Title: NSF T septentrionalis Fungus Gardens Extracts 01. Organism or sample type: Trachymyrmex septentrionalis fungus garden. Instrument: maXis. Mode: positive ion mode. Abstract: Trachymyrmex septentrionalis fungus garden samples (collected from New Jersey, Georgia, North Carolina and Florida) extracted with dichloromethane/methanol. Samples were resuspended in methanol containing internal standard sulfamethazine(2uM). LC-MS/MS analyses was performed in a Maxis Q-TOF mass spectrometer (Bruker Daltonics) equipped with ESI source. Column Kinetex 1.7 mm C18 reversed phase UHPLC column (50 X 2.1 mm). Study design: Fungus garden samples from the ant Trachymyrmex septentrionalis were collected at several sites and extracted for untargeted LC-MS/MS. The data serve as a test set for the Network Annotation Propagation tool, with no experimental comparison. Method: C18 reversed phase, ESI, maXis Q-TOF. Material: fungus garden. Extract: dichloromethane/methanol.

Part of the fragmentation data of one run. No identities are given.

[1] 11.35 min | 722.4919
m/z|norm. int.
685.4345|44
664.4576|8
663.4537|24
609.3972|7
608.3943|37
607.3918|81
552.3321|37
551.3266|100
496.2671|20
495.2661|72

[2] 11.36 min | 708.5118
m/z|norm. int.
687.4527|10
664.4520|12
663.4626|34
647.4209|8
608.3929|38
607.3948|100
552.3368|25
551.3298|69
496.2667|17
495.2644|38

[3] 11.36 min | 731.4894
m/z|norm. int.
721.3987|23
720.3758|26
692.4079|21
691.9172|22
688.4413|32
687.4362|100
686.4417|60
648.4268|28
647.4211|34
607.4033|24

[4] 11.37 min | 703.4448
m/z|norm. int.
701.5936|5
701.4391|6
701.4034|7
687.4397|11
686.4379|38
685.4340|100
592.4440|5
495.2762|10
287.0756|9
286.1426|8

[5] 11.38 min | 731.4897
m/z|norm. int.
691.9315|12
691.4128|22
688.4479|14
687.4398|86
686.4445|100
664.3130|14
647.4203|44
552.3236|18
551.3224|14
495.2623|14

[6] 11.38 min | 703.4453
m/z|norm. int.
701.4035|6
687.4391|10
686.4371|27
685.4381|100
607.4042|4
551.3326|6
405.3025|4
356.0662|4
322.1577|4
217.1139|4

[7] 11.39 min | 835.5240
m/z|norm. int.
431.0791|18
371.0985|25
359.0265|43
358.0675|21
357.0745|42
356.0753|55
355.0668|100
299.0633|71
225.0491|16
173.0760|33

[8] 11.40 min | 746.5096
m/z|norm. int.
743.5147|21
742.5012|14
687.4503|15
686.4382|64
685.4357|100
663.4510|20
608.4007|22
607.3826|54
552.3264|21
551.3260|58

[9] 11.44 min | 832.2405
m/z|norm. int.
415.0360|23
359.0277|27
357.0666|22
356.0703|18
355.0696|100
299.0605|50
281.0520|21
239.0943|38
225.0425|15
221.0845|15

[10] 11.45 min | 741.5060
m/z|norm. int.
741.5084|100
739.6219|7
738.6349|6
685.4305|5
446.3917|3
423.3565|3
377.3408|3
237.1025|3
221.1466|3
177.1693|3

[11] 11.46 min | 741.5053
m/z|norm. int.
741.5057|100
739.1760|2
738.6219|2
685.4373|5
659.4308|3
649.4163|2
587.5268|2
457.3661|2
363.3065|2
259.2398|5

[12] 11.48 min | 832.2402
m/z|norm. int.
416.0395|13
415.0363|23
359.0270|18
357.0682|12
356.0710|24
355.0691|100
299.0619|35
285.0085|11
239.0937|21
221.0844|11

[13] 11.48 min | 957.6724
m/z|norm. int.
902.7164|17
901.7180|40
900.7085|84
899.7097|100
889.7140|13
797.6545|13
681.1522|14
619.2405|14
339.1073|17
293.2538|14

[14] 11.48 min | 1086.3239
m/z|norm. int.
429.0871|37
373.0921|27
371.0990|55
359.0287|45
357.0702|36
356.0719|48
355.0696|100
341.0144|18
299.0613|82
237.0787|63

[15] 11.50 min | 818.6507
m/z|norm. int.
818.6456|100
814.5620|5
814.5135|6
762.6154|5
707.5344|6
706.5263|14
662.5322|13
660.5151|5
550.4086|11
392.2735|4

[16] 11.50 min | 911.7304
m/z|norm. int.
911.7258|100
909.7033|22
653.4691|13
633.2410|20
616.5105|21
558.2211|23
557.2109|56
390.1592|24
388.1486|16
344.1514|23

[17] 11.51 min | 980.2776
m/z|norm. int.
977.7053|26
489.0563|22
429.0925|71
359.0371|24
356.0678|24
355.0700|68
341.0132|27
300.0629|25
299.0622|100
239.0977|25

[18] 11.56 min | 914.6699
m/z|norm. int.
914.6652|100
912.7325|21
912.6628|23
911.7333|29
706.6415|4
591.2557|4
504.2552|4
347.0824|4
312.1197|5
311.1112|21

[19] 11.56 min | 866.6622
m/z|norm. int.
866.6702|100
864.7093|22
707.6338|11
591.2544|12
551.0085|11
463.9494|12
450.3337|11
295.0851|12
267.0890|10
201.1291|10

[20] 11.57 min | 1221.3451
m/z|norm. int.
446.1238|17
445.1209|19
430.0917|21
429.0911|63
371.0998|46
359.0269|19
357.0655|18
356.0694|21
355.0690|100
299.0598|34

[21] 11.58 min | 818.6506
m/z|norm. int.
818.6474|100
707.5344|7
706.5206|16
663.5408|3
662.5299|18
660.5206|7
576.3909|4
550.4117|8
436.2721|4
295.0784|5

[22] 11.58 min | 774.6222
m/z|norm. int.
774.6201|5
728.6255|7
722.5818|5
708.6359|12
707.6323|62
706.6321|100
694.0295|5
626.5513|5
355.0678|7
326.0952|5

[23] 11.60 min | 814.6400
m/z|norm. int.
706.5484|54
662.5353|45
550.4079|46
369.1523|75
351.1345|42
313.0908|79
295.0809|100
293.0694|77
277.0688|39
234.1509|39

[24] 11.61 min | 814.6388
m/z|norm. int.
706.5275|59
662.5291|46
504.4026|31
369.1563|34
313.0995|46
295.0814|100
277.0715|34
267.0886|64
249.0764|57
221.0847|36

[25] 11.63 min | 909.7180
m/z|norm. int.
909.7053|92
906.5760|71
905.5685|100
888.5576|79
887.5460|89
631.2497|76
626.2708|68
539.2533|50
390.1523|64
309.0975|55

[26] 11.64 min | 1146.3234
m/z|norm. int.
445.1202|28
429.0891|57
373.0881|14
371.1020|76
359.0284|28
357.0670|16
356.0689|30
355.0693|100
299.0620|34
281.0500|15

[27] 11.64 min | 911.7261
m/z|norm. int.
911.7284|100
909.7038|56
909.6179|26
909.5511|56
632.2590|51
631.2499|87
555.2371|30
319.2200|22
311.1090|46
309.0959|23

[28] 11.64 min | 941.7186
m/z|norm. int.
941.7166|100
939.7504|40
938.7604|17
937.7460|31
930.6484|14
706.6526|15
644.2439|25
585.2516|22
571.2263|15
339.1249|14

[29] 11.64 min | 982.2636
m/z|norm. int.
503.1026|15
430.0995|20
429.0830|48
371.0977|15
359.0229|32
356.0695|44
355.0700|100
299.0597|30
297.0796|13
281.0509|17

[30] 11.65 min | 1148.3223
m/z|norm. int.
445.1190|31
430.0889|18
429.0874|53
373.0977|18
372.0989|26
371.0998|71
359.0248|27
356.0697|36
355.0682|100
299.0633|30

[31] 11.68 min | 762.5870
m/z|norm. int.
762.5861|100
707.6378|8
706.6302|28
651.4625|11
650.4615|22
607.4680|5
606.4696|29
604.4579|10
494.3432|13
492.3260|7

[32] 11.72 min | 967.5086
m/z|norm. int.
965.7217|8
964.7228|8
911.7418|8
910.5529|50
909.5527|100
632.2489|10
631.2587|27
613.2485|8
606.3694|9
227.1186|7

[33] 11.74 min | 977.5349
m/z|norm. int.
975.7357|70
974.7191|100
910.5450|46
909.5424|46
872.5146|50
871.5090|34
632.2594|19
631.2520|69
623.2542|26
359.0237|22

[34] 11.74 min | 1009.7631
m/z|norm. int.
1006.6953|28
1005.6677|24
424.1912|31
407.1880|33
406.1828|100
405.1446|23
388.1712|35
359.0324|22
215.1046|20
206.1620|22

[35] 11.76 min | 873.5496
m/z|norm. int.
873.5505|100
871.7853|6
870.6827|6
870.5760|6
785.5032|6
593.2841|9
591.2590|4
310.2809|6
307.2680|9
229.1930|5

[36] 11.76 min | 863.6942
m/z|norm. int.
863.6931|100
861.5223|9
860.6560|12
576.5103|10
523.3570|8
505.2508|10
468.3383|14
467.3351|9
446.0143|9
359.3255|8

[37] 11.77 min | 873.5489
m/z|norm. int.
873.5527|100
871.7487|5
871.5665|8
870.5611|9
851.0281|5
607.4385|5
603.4608|6
595.2787|6
592.2686|5
309.2827|8

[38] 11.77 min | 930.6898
m/z|norm. int.
930.6919|21
928.6824|100
928.5599|5
927.6637|7
927.5720|8
926.6672|5
926.5328|7
868.6427|3
628.2590|4
542.2210|4

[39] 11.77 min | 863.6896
m/z|norm. int.
863.6918|100
861.7129|11
861.6264|28
861.5554|15
859.7276|19
809.6538|16
750.6429|12
697.5304|13
554.0041|21
319.2250|12

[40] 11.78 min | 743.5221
m/z|norm. int.
743.5228|100
741.5167|41
739.5669|16
676.5892|51
381.3479|18
335.2240|22
321.2455|16
285.1454|21
241.1893|16
194.9996|17

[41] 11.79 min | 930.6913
m/z|norm. int.
930.6930|16
928.6841|100
927.5522|7
926.6702|7
926.5610|8
869.6620|5
868.6542|5
629.2727|5
627.2535|7
543.2332|5

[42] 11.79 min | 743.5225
m/z|norm. int.
743.5225|100
741.5047|12
721.8289|10
677.5824|23
676.5889|23
374.1545|11
284.2721|13
228.0397|11
226.0510|9
207.1109|11

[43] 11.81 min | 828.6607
m/z|norm. int.
359.1836|24
307.0838|20
286.1005|26
285.1001|100
283.0808|25
269.0157|16
268.0904|25
267.0843|78
265.0725|51
249.0730|19

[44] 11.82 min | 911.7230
m/z|norm. int.
911.7267|67
909.7105|57
909.5571|76
632.2548|39
631.2526|100
430.0884|39
355.0728|32
342.0166|30
301.0614|30
225.0422|28

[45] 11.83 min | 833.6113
m/z|norm. int.
833.6104|100
831.6037|16
774.5955|8
773.6042|6
722.5126|2
286.1021|3
285.0941|15
267.0855|7
222.0832|4
221.0779|3

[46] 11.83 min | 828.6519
m/z|norm. int.
826.6580|12
309.2828|11
286.1017|17
285.0959|75
283.0826|13
268.0906|14
267.0847|100
265.0764|14
249.0768|14
221.0822|14

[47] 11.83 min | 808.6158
m/z|norm. int.
751.7242|12
751.6597|43
750.6517|100
749.5981|9
748.6011|12
556.4782|9
528.3374|11
517.3436|9
349.2238|10
158.9827|12

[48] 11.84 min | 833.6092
m/z|norm. int.
833.6107|100
831.5978|20
773.5998|8
661.4579|4
450.2533|3
286.1048|3
285.0985|26
267.0829|11
239.0976|5
221.0863|5

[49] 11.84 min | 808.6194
m/z|norm. int.
752.6678|27
751.6550|79
750.6559|100
747.5163|13
706.4209|13
601.5020|10
554.9273|10
435.3368|10
275.2092|14
201.1619|11

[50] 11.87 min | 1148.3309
m/z|norm. int.
445.1337|33
429.0906|40
373.0901|33
372.0973|49
371.1057|82
355.0753|100
341.0154|37
300.0616|30
299.0625|45
239.0955|48

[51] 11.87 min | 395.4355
m/z|norm. int.
395.4405|100
393.3380|12
379.3049|6
336.9827|10
299.2036|11
260.1353|6
217.0745|11
216.0443|10

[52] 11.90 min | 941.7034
m/z|norm. int.
941.6940|100
939.7522|39
938.7321|33
937.7457|41
783.5950|16
684.4924|23
661.2317|39
617.2405|33
557.2203|17
556.2285|15

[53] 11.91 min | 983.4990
m/z|norm. int.
981.7673|20
979.7502|18
928.6912|32
926.5455|33
925.5479|67
923.7568|19
908.1107|19
684.2758|37
683.2853|100
682.2755|26

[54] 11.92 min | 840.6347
m/z|norm. int.
840.6323|100
836.6143|19
771.6500|15
729.5057|13
684.9736|17
603.4699|14
409.2258|15
367.2059|14
324.2244|12
297.0959|19

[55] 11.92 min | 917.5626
m/z|norm. int.
917.5512|100
914.6663|52
639.2747|36
623.2552|27
552.2613|45
551.2625|82
537.2487|30
503.2397|37
372.2119|25
362.1587|24

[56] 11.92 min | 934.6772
m/z|norm. int.
934.6744|93
932.6773|100
931.6921|74
931.6555|56
930.6964|69
929.7003|40
875.6968|32
874.6343|21
655.4949|26
318.1700|18

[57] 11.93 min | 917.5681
m/z|norm. int.
915.6689|20
914.6622|45
900.5541|26
848.6502|25
639.2781|42
603.5482|18
553.2783|27
552.2683|41
551.2609|100
503.2404|39

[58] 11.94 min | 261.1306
m/z|norm. int.
261.1313|100
238.0005|6
229.8984|8
205.1628|7
204.1279|7

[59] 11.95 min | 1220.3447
m/z|norm. int.
447.1142|23
446.1158|39
445.1155|23
430.0910|39
429.0949|53
371.1015|100
359.0217|20
357.0646|20
356.0723|27
355.0691|71

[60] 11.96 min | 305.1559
m/z|norm. int.
305.1543|100
303.1247|7
248.0659|12
245.1993|15
235.8894|9
216.8987|13
188.1450|19

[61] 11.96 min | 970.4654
m/z|norm. int.
970.4616|100
967.7234|15
966.7495|15
911.5767|14
910.5454|17
909.5471|27
901.7338|13
899.7173|16
694.1580|14
692.1724|33

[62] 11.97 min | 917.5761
m/z|norm. int.
917.5780|52
885.5377|14
832.5727|13
640.2769|23
639.2796|69
638.2706|18
607.2530|28
552.2639|55
551.2621|100
547.2371|16

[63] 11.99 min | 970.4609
m/z|norm. int.
970.4614|41
966.6602|13
910.5474|18
909.6350|12
909.5481|26
694.1705|57
693.1705|31
692.1615|100
674.1552|18
447.2570|14

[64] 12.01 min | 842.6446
m/z|norm. int.
842.6425|100
840.6352|38
785.6152|5
775.6963|4
728.5079|5
664.6222|5
337.1377|5
285.1864|4
261.0959|5
217.1349|4

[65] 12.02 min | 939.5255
m/z|norm. int.
939.5294|42
815.5562|21
814.5340|69
813.5240|100
662.2214|18
661.2695|33
617.2236|18
585.2214|26
557.2185|23
535.2380|38

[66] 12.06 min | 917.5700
m/z|norm. int.
917.5784|53
900.5402|11
899.5352|21
640.2838|26
639.2792|73
621.2325|12
607.2493|23
553.2573|13
552.2666|51
551.2657|100

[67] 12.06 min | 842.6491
m/z|norm. int.
842.6472|100
840.6372|13
840.4911|3
839.4984|8
739.0731|2
731.5446|2
730.5144|2
624.5048|2
615.4776|2
337.1418|2

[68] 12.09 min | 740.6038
m/z|norm. int.
633.4604|15
599.4998|26
597.4854|19
551.5020|17
428.9318|11
257.0677|30
240.0588|18
239.0543|100
221.0430|33
205.1238|11

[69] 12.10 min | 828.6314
m/z|norm. int.
828.6302|100
771.5992|6
616.6160|5
481.3402|6
480.3282|6
391.2777|28
369.2087|5
350.1870|5
325.0973|5
278.1379|6

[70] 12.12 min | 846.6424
m/z|norm. int.
846.6519|100
845.0640|22
843.6473|59
842.6432|89
807.9975|79
780.5753|46
590.5216|21
493.1717|23
391.2270|21
281.1365|21

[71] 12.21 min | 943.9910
m/z|norm. int.
943.9779|100
897.4172|11
815.0907|12
780.9822|11
682.6986|10
651.7045|10
563.5208|13
440.0844|15
393.1996|13
254.2506|10

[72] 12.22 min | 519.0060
m/z|norm. int.
489.4846|17
451.9958|27
451.4897|41
442.9753|21
442.3274|15
436.9116|16
424.4749|70
409.3834|15
386.4775|100
214.9196|26

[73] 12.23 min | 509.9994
m/z|norm. int.
507.5416|42
489.0212|34
442.4838|41
433.9532|39
433.4719|31
424.4759|100
397.3405|33
357.0678|28
330.9868|28
232.9234|29

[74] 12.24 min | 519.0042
m/z|norm. int.
489.9782|52
481.1607|36
460.4881|35
442.4850|66
424.4734|73
404.4869|41
397.7401|36
395.4781|100
375.8285|44
250.9413|38

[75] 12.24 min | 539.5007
m/z|norm. int.
518.2346|60
513.2637|77
498.4945|98
489.4698|81
483.9409|75
476.8388|61
431.7891|64
407.2353|84
392.3646|77
214.9162|100

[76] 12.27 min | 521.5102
m/z|norm. int.
480.4933|54
464.7719|27
451.4871|31
433.9881|40
425.0042|33
424.4765|100
386.4723|65
377.4580|25
352.7999|43
348.9818|70

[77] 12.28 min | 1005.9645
m/z|norm. int.
1005.9568|72
945.0030|21
943.9894|100
923.3527|15
862.8531|10
733.9488|9
703.9125|14
691.8433|14
638.3860|9
230.8909|16

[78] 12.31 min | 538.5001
m/z|norm. int.
479.4520|79
453.9404|95
434.1998|84
428.8063|79
424.4761|82
423.7453|87
395.4750|100
354.2817|80
346.8716|95
297.1077|82

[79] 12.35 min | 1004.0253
m/z|norm. int.
945.0043|21
943.9828|100
922.0212|16
904.7173|10
893.5368|13
769.5320|9
748.0639|11
565.4734|11
490.5700|9
318.8075|10

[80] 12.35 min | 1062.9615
m/z|norm. int.
1057.9326|20
1040.9524|36
1039.9552|100
1038.9634|19
1022.9553|32
1021.9424|74
1004.3442|22
995.9438|44
897.9702|19
318.7963|21

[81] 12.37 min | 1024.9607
m/z|norm. int.
1013.9374|18
1011.9382|17
1005.9758|24
1003.9377|49
1002.9589|23
1002.9209|15
1001.9444|100
985.9392|16
983.9365|44
922.0145|15

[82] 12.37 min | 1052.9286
m/z|norm. int.
1047.9294|42
1031.9019|42
1029.9200|42
1021.9598|18
1013.9022|36
1011.9065|100
922.0282|26
781.3498|19
347.9253|20
235.9692|20

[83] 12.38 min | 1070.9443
m/z|norm. int.
1067.9839|23
1047.9213|76
1031.9230|37
1030.9059|28
1029.9169|65
1013.8873|39
1011.9186|100
922.0360|33
922.0063|35
831.8314|21

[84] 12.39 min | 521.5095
m/z|norm. int.
498.4888|47
454.9296|38
452.7255|34
442.4836|100
424.4700|45
404.4876|45
395.4861|78
386.9785|40
386.4755|59
290.8290|37

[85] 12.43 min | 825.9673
m/z|norm. int.
825.9680|100
822.0421|14
752.3857|9
699.1275|11
694.0101|11
674.6237|12
663.0624|15
624.1245|11
564.7770|10
559.7355|10

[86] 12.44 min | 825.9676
m/z|norm. int.
825.9655|100
770.4368|12
651.5340|9
608.7996|9
590.0038|9
581.9318|11
564.6628|10
558.6415|9
511.6115|10
473.1593|12

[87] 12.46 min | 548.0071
m/z|norm. int.
508.0362|61
447.5342|66
438.9449|60
375.9885|100
339.2210|67
330.9556|59
325.3908|67
277.8135|60
210.9513|83
168.9472|61

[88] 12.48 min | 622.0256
m/z|norm. int.
622.0264|100
540.0038|16
506.9847|15
478.2216|15
476.0047|16
442.7617|15
355.7475|14
283.0052|16
263.0218|15
214.9142|15

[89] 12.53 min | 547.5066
m/z|norm. int.
543.8983|66
486.8425|64
468.0278|76
453.9415|100
441.4770|67
439.7246|72
430.7554|64
422.4706|70
399.0860|73
331.2210|73

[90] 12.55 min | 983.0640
m/z|norm. int.
944.3248|15
943.9873|43
924.0481|14
923.0240|26
922.0062|100
906.7800|12
839.0739|18
823.8958|14
606.0326|13
572.6132|14

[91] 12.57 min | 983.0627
m/z|norm. int.
945.0053|16
943.9804|25
923.0171|39
922.0124|100
802.6422|12
757.8090|13
658.2054|13
572.1702|11
485.9090|11
281.0467|13

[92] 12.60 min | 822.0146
m/z|norm. int.
822.0252|100
626.6670|38
617.8617|66
608.1094|43
592.8613|50
585.8107|34
556.6665|39
547.6613|31
546.3764|42
338.8587|33

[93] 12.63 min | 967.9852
m/z|norm. int.
950.0197|17
924.0681|14
922.0155|100
907.9427|14
749.7663|16
742.8773|18
434.7412|14
430.8809|17
377.4618|18
299.0577|14

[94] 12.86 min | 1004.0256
m/z|norm. int.
945.0023|21
943.9958|100
929.5374|8
922.9969|10
832.8761|9
630.6797|8
621.9186|9
410.9091|10
376.8776|12
354.0307|11

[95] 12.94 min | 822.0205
m/z|norm. int.
822.0152|100
730.6639|15
570.7507|15
567.7142|17
553.8482|21
553.0528|18
536.0045|16
486.7280|14
476.7350|21
291.0305|23

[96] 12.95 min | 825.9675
m/z|norm. int.
825.9697|100
823.0071|12
821.9974|16
740.7004|10
693.9613|10
681.7567|11
615.9611|13
582.5457|9
463.3296|13
325.1271|13

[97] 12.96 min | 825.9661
m/z|norm. int.
825.9661|100
727.6258|6
703.5419|8
698.7025|8
633.6677|8
475.1855|8
454.8122|9
400.9444|9
313.8675|7
230.9481|10

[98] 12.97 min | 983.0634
m/z|norm. int.
943.9908|50
927.3215|11
923.0222|22
922.0103|100
808.7780|10
758.6587|14
755.8498|11
737.6821|14
684.3810|11
350.2648|13

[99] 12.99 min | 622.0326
m/z|norm. int.
622.0323|100
578.8867|14
558.0268|9
544.7109|8
540.0132|15
492.7848|7
472.9039|12
437.0016|15
380.0274|13
338.8040|16

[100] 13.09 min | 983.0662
m/z|norm. int.
944.0128|15
924.0323|11
923.0008|35
922.0090|100
791.6409|17
526.5098|13
430.7998|11
408.4554|13
300.9160|13
243.0824|14
